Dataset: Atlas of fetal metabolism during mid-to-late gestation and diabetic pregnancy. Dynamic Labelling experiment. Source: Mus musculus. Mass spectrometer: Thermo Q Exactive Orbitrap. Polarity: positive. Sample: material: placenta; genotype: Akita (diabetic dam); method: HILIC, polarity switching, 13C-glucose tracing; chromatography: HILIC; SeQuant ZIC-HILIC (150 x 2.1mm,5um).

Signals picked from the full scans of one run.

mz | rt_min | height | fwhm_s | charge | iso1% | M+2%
118.0906 | 8.58 | 6.3e3 | 23 | - | - | -
118.0819 | 8.58 | 5.5e3 | 17 | - | - | -
346.0395 | 8.63 | 4.8e4 | 20 | - | - | -
377.1441 | 8.63 | 3.6e4 | 36 | - | - | -
293.0833 | 8.63 | 3.1e4 | 13 | - | - | -
233.1488 | 8.63 | 3.0e4 | 13 | - | - | -
178.9922 | 8.63 | 2.0e4 | 23 | - | - | -
247.1391 | 8.63 | 1.7e4 | 13 | - | - | -
289.1609 | 8.63 | 1.6e4 | 13 | - | - | -
880.7505 | 8.63 | 1.6e4 | 27 | - | - | -
300.8905 | 8.63 | 1.4e4 | 33 | - | - | -
880.8930 | 8.63 | 1.3e4 | 17 | - | - | -
469.0478 | 8.63 | 9.9e3 | 13 | - | - | -
246.0358 | 8.63 | 8.1e3 | 27 | - | - | -
333.0850 | 8.63 | 7.2e3 | 74 | - | - | -
368.0217 | 8.63 | 7.2e3 | 13 | - | - | -
631.1471 | 8.69 | 4.2e4 | 17 | - | - | -
204.1337 | 8.69 | 3.3e4 | 20 | - | - | -
437.1317 | 8.69 | 1.6e4 | 13 | - | - | -
653.1284 | 8.69 | 1.3e4 | 13 | - | - | -
810.3213 | 8.69 | 1.1e4 | 39 | - | - | -
276.0461 | 8.69 | 7.0e3 | 14 | - | - | -
249.0457 | 8.69 | 5.4e3 | 14 | - | - | -
232.1398 | 8.74 | 7.3e4 | 20 | - | - | -
506.0967 | 8.74 | 4.3e4 | 20 | - | - | -
313.0283 | 8.74 | 3.3e4 | 17 | - | - | -
237.0151 | 8.74 | 2.9e4 | 20 | - | - | -
290.1448 | 8.74 | 2.4e4 | 14 | - | - | -
180.9036 | 8.74 | 1.5e4 | 51 | - | - | -
140.9944 | 8.74 | 1.4e4 | 17 | - | - | -
880.6080 | 8.74 | 1.4e4 | 40 | - | - | -
222.0148 | 8.74 | 1.3e4 | 17 | - | - | -
285.1199 | 8.74 | 1.2e4 | 31 | - | - | -
139.0387 | 8.74 | 1.1e4 | 17 | - | - | -
256.0743 | 8.74 | 1.1e4 | 20 | - | - | -
528.0784 | 8.74 | 7.8e3 | 14 | - | - | -
401.1493 | 8.74 | 5.8e3 | 14 | - | - | -
187.1072 | 8.74 | 5.5e3 | 34 | - | - | -
185.1532 | 8.74 | 4.2e3 | 23 | - | - | -
164.9297 | 8.80 | 7.1e4 | 78 | - | - | -
